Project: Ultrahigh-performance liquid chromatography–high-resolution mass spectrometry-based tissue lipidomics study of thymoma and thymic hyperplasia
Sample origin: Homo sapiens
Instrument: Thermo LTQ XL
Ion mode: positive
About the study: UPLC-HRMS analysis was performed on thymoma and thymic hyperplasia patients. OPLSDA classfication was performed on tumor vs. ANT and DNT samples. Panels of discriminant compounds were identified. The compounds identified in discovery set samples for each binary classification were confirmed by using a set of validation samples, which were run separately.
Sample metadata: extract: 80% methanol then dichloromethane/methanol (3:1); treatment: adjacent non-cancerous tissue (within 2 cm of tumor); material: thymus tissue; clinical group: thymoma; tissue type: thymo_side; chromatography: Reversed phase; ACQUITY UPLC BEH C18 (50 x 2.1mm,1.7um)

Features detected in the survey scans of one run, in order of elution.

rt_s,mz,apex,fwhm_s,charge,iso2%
509,495.569,3.2e3,12,-,-
510,966.516,5.6e3,6,-,-
510,700.545,5.2e3,15,-,-
510,636.559,4.6e3,11,-,-
510,413.381,3.8e3,18,-,-
510,209.097,3.2e3,15,-,-
511,198.148,1.4e4,14,-,-
513,809.651,1.1e4,18,-,-
513,800.065,5.4e3,9,-,-
513,818.604,5.2e3,17,-,-
514,760.523,9.1e3,18,-,-
514,384.324,5.8e3,23,-,-
514,734.513,4.2e3,11,-,-
514,735.600,4.0e3,18,-,-
514,385.361,3.9e3,8,-,-
514,790.561,3.5e3,10,-,-
516,756.590,1.9e4,16,-,-
516,160.181,4.0e3,34,-,-
516,721.681,3.8e3,8,-,-
516,862.630,3.5e3,25,-,-
516,819.608,3.4e3,14,-,-
517,734.607,7.6e3,18,-,-
517,772.526,3.5e3,10,-,-
517,324.217,3.4e3,19,-,-
518,762.613,5.6e3,11,-,-
518,102.131,3.6e3,7,-,-
518,213.005,3.5e3,16,-,-
518,734.617,3.5e3,9,-,-
519,760.565,2.4e4,8,-,-
519,384.336,1.7e4,43,-,-
519,429.395,1.2e4,10,-,-
519,757.593,7.0e3,18,-,-
519,209.154,4.8e3,22,-,-
519,782.605,4.7e3,19,-,-
519,735.548,3.9e3,10,-,-
519,429.426,3.8e3,5,-,-
519,722.511,3.1e3,8,-,-
520,537.534,9.5e3,17,-,-
520,485.467,4.9e3,23,-,-
520,231.971,3.8e3,34,-,-
520,232.049,3.2e3,16,-,-
521,429.417,1.3e4,21,-,-
521,384.333,1.3e4,7,-,-
521,796.606,3.6e3,17,-,-
521,272.222,3.4e3,26,-,-
522,157.134,4.7e3,71,-,-
522,229.200,3.1e3,30,-,-
523,768.689,1.2e4,63,-,-
523,582.592,6.5e3,12,1,-
523,385.341,5.4e3,27,-,-
523,538.538,4.1e3,11,-,-
523,124.039,3.6e3,7,-,-
523,871.562,3.3e3,12,-,-
524,786.559,3.1e4,15,-,-
524,761.564,8.4e3,13,-,-
524,429.571,6.3e3,11,-,-
524,473.396,3.3e3,8,-,-
524,139.123,3.3e3,22,-,-
525,338.332,8.2e3,9,-,-
525,805.571,5.5e3,6,-,-
525,338.322,4.8e3,29,-,-
525,786.417,4.6e3,6,3,-
525,151.061,3.9e3,32,-,-
525,213.005,3.7e3,14,-,-
525,198.062,3.5e3,12,-,-
525,139.050,3.4e3,18,-,-
526,767.686,2.4e4,68,-,-
526,198.142,1.4e4,8,-,-
526,786.694,1.3e4,16,1,-
526,786.500,9.0e3,16,1,-
526,942.559,5.2e3,13,-,-
526,338.319,4.3e3,11,-,-
527,808.581,3.5e4,14,1,-
527,752.559,2.8e4,13,-,-
527,812.633,1.4e4,14,-,-
527,810.567,1.0e4,12,-,-
527,870.550,9.0e3,13,1,-
527,692.522,7.5e3,11,-,-
527,824.554,7.1e3,15,-,-
527,428.336,6.9e3,24,-,-
527,966.517,5.1e3,4,-,-
527,429.368,4.9e3,53,-,-
527,573.445,4.4e3,20,-,-
527,212.149,3.5e3,29,-,-
527,198.224,3.2e3,12,-,-
527,906.609,3.1e3,13,-,-
528,760.623,1.4e4,25,-,-
528,196.653,1.2e4,17,-,-
528,384.371,7.8e3,30,-,-
528,273.494,6.5e3,27,-,-
528,429.565,6.3e3,7,-,-
528,970.556,6.2e3,14,1,-
528,196.904,5.9e3,17,-,-
528,798.089,5.6e3,9,-,-
528,429.433,4.6e3,46,-,-
528,769.694,4.2e3,33,-,-
528,618.571,4.0e3,4,-,-
528,754.565,3.7e3,10,-,-
528,854.574,3.6e3,21,-,-
528,241.632,3.3e3,5,-,-
